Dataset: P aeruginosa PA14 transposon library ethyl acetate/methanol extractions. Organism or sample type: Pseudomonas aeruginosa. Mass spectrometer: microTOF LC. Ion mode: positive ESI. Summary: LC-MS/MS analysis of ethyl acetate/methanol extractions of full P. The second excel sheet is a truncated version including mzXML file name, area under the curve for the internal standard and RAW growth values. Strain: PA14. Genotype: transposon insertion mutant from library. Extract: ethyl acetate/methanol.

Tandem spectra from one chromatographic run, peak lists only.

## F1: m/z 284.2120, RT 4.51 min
vs [> 60 %]: [198.092 186.058 184.075 175.062 159.070]
s [25–60 %]: [188.068 174.056 172.077 160.078 146.062]
m [5–25 %]: [240.140 238.068 212.115 202.083 200.076 199.097 197.088 189.077 185.077 183.072 176.070 158.059]

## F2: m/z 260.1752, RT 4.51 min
vs [> 60 %]: [175.062]
m [5–25 %]: [258.148 202.077 189.077 188.073 178.042 176.070 174.071 146.068]
w [≤ 5 %]: [200.103 186.060]

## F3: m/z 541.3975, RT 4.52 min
vs [> 60 %]: [272.201 270.186]
m [5–25 %]: [273.204 271.188]

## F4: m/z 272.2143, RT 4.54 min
vs [> 60 %]: [172.078 159.070]
s [25–60 %]: [270.186 184.077]
m [5–25 %]: [186.090 185.083 173.082 160.074]
w [≤ 5 %]: [198.090 175.064 168.082 158.060]

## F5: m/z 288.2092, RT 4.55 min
vs [> 60 %]: [159.069]
s [25–60 %]: [186.088 175.064]
m [5–25 %]: [286.184 214.120 200.104 188.073 187.093 176.069 173.083 172.077 162.055 160.077 158.060 147.068 146.064 144.047]
w [≤ 5 %]: [270.187 189.074 185.084 174.065 130.072]

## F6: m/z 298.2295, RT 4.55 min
vs [> 60 %]: [172.077 159.069]
s [25–60 %]: [296.203]
m [5–25 %]: [212.111 210.095 199.096 198.090 185.088 184.077 183.069 175.063 173.082 162.055 160.075 158.063 145.056]
w [≤ 5 %]: [211.099 200.108 177.037 174.079 171.070 130.065]

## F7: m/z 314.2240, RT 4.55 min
vs [> 60 %]: [188.073 184.075 172.078]
s [25–60 %]: [312.192 296.207 185.083 162.057 160.073 159.074 130.065]
m [5–25 %]: [310.977 284.252 270.139 189.060 186.075 183.087 175.061 158.059 149.067 146.056 144.049 129.057]

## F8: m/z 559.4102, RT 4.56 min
vs [> 60 %]: [272.200]
s [25–60 %]: [288.195]
m [5–25 %]: [551.139 428.799 346.276 298.220 290.206 289.203 273.206 271.125 270.187]
w [≤ 5 %]: [488.221 468.372 391.137 310.168 274.177 199.075 172.080]

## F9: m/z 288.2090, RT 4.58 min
vs [> 60 %]: [159.070]
s [25–60 %]: [186.087 175.065 172.079 162.056]
m [5–25 %]: [286.186 270.184 200.104 188.072 176.071 173.081 160.072 158.062 147.070 146.061 144.045 130.067]
w [≤ 5 %]: [214.128 202.086 189.078 187.091 174.059]

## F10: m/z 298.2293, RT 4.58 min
vs [> 60 %]: [172.077 159.070]
s [25–60 %]: [173.083]
m [5–25 %]: [296.200 210.090 198.092 186.091 185.085 184.077 160.073 158.061]
w [≤ 5 %]: [283.029 226.119 224.106 214.135 212.104 211.096 199.101 197.079 183.057 176.075 174.085]

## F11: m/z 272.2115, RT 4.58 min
vs [> 60 %]: [159.070]
s [25–60 %]: [270.188 184.076 172.077]
m [5–25 %]: [200.075 198.096 188.071 187.062 185.081 175.064 173.081 168.079 160.075 147.075 146.064]
w [≤ 5 %]: [186.072 177.957 174.086 169.092 152.110 144.087 103.054]

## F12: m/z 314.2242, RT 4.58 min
vs [> 60 %]: [184.075 175.065 159.069]
s [25–60 %]: [296.205 225.047 196.079 188.072 176.071 172.078 162.055]
m [5–25 %]: [226.128 214.126 210.088 207.036 198.092 197.078 189.069 186.084 174.077 173.080 158.059 91.048]

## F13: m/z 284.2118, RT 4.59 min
vs [> 60 %]: [186.059 175.066]
s [25–60 %]: [188.074 184.077 174.056 172.079 159.070 147.067 146.061]
m [5–25 %]: [257.939 243.876 202.088 200.067 198.093 187.060 185.085 176.069 168.090 162.055 160.068 132.053 83.087]

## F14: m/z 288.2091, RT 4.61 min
vs [> 60 %]: [175.064 159.069]
s [25–60 %]: [286.183 188.072 186.085 172.075]
m [5–25 %]: [189.075 176.070 174.058 173.081 163.062 162.056 160.072 158.060 147.066 146.062]
w [≤ 5 %]: [270.186 214.120 201.079 187.092 144.049 130.067]

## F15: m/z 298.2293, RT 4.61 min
vs [> 60 %]: [172.077 159.070]
s [25–60 %]: [296.201]
m [5–25 %]: [210.091 198.094 186.092 184.077 183.070 173.081 160.075 158.061 145.051]
w [≤ 5 %]: [240.138 212.106 200.109 197.091 185.085 177.049 174.086 169.092 162.056 146.056]

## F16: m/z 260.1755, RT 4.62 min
vs [> 60 %]: [175.064]
s [25–60 %]: [188.071 147.070]
m [5–25 %]: [258.145 230.111 201.086 194.924 186.051 176.070 171.062 146.062 120.081 118.064 104.046]

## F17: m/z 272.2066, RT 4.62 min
vs [> 60 %]: [270.186 186.059 184.075 159.071]
s [25–60 %]: [198.094 188.071 185.083 175.064 172.079 160.074 146.062]
m [5–25 %]: [214.088 212.116 202.081 199.111 189.078 187.069 174.059 173.081 168.090 155.080 148.865]

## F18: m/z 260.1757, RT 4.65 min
vs [> 60 %]: [175.064]
s [25–60 %]: [188.072 147.065 146.058]
m [5–25 %]: [258.151 243.170 239.240 202.090 186.054 177.078 176.066 172.072 162.047 132.087]

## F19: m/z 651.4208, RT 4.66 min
vs [> 60 %]: [171.139 153.129]
s [25–60 %]: [154.134]
m [5–25 %]: [348.177 323.255 293.128 275.112 274.177 257.104 239.089 221.149 172.141 149.138 147.074 135.118 129.057 111.119 109.099 107.091 93.072 70.037 69.070]

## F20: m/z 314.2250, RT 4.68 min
vs [> 60 %]: [184.077 172.078 162.057 159.071]
s [25–60 %]: [202.091 188.076 186.092 185.084 176.070 175.066 160.073 158.060]
m [5–25 %]: [312.202 296.202 230.126 228.095 216.101 197.084 196.076 183.067 174.060 173.084]

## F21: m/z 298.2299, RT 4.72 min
vs [> 60 %]: [172.078 159.070]
s [25–60 %]: [296.202]
m [5–25 %]: [210.092 198.092 196.073 186.094 185.084 184.076 183.070 173.083 160.075 145.052]
w [≤ 5 %]: [225.111 224.111 214.127 212.110 211.100 200.103 199.098 174.086 158.061]

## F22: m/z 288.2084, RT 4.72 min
vs [> 60 %]: [286.185 175.065]
s [25–60 %]: [188.072 186.058]
m [5–25 %]: [202.087 189.079 187.060 176.070 159.068 147.070 146.061]
w [≤ 5 %]: [201.077 200.079 174.054 172.075 158.059 148.073 133.049]

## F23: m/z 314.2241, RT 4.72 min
vs [> 60 %]: [184.077 175.063 172.077 159.069]
s [25–60 %]: [296.199 202.082 198.094 196.078 185.084 174.054 173.086 162.055 158.059 146.067]
m [5–25 %]: [224.116 199.098 188.075 186.089 183.073 176.069 160.077 144.045]

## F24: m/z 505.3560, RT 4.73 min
vs [> 60 %]: [153.129]
s [25–60 %]: [171.138]
m [5–25 %]: [459.177 382.252 323.259 289.978 284.985 219.107 211.152 189.148 172.148 135.122 111.079 109.099 97.068 84.089]

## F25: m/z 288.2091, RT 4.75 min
vs [> 60 %]: [175.065]
s [25–60 %]: [286.185 188.072 186.057]
m [5–25 %]: [189.076 176.068 147.069 146.062]
w [≤ 5 %]: [202.087 201.081 187.062 174.055 162.053 159.070]

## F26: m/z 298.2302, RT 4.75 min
vs [> 60 %]: [172.078 159.069]
m [5–25 %]: [296.201 198.092 186.092 185.086 184.076 173.082 160.076]
w [≤ 5 %]: [214.118 212.107 210.089 200.109 199.101 196.078 183.068 174.086 158.063 145.055 130.067]

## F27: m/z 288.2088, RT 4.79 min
vs [> 60 %]: [175.064]
s [25–60 %]: [286.185 188.073 186.056]
m [5–25 %]: [202.087 189.076 187.059 176.069 174.056 159.069 147.069 146.060]
w [≤ 5 %]: [201.077 200.078 172.078 160.072 148.072]

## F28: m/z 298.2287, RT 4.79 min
vs [> 60 %]: [172.077 159.069]
s [25–60 %]: [296.202 210.093]
m [5–25 %]: [226.118 211.099 198.091 197.090 196.078 186.092 185.081 184.077 183.069 175.060 173.081 168.081 160.075 156.082 145.049]
w [≤ 5 %]: [224.107 201.113 158.062]

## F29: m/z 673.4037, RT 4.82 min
vs [> 60 %]: [503.247 381.261 315.103]
s [25–60 %]: [527.320 382.265]
m [5–25 %]: [666.974 609.139 528.322 504.263 434.122 400.981 357.197 335.140 333.115 316.109 245.032 239.043 211.128 187.047 151.035 140.986 85.027]

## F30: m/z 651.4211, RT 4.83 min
vs [> 60 %]: [171.139 153.129]
s [25–60 %]: [135.117]
m [5–25 %]: [293.125 275.112 239.089 189.150 172.143 171.067 154.135 136.117 111.091 107.089 97.068]
w [≤ 5 %]: [257.101 221.085 201.077 153.056 129.061 99.052 95.884 71.048]
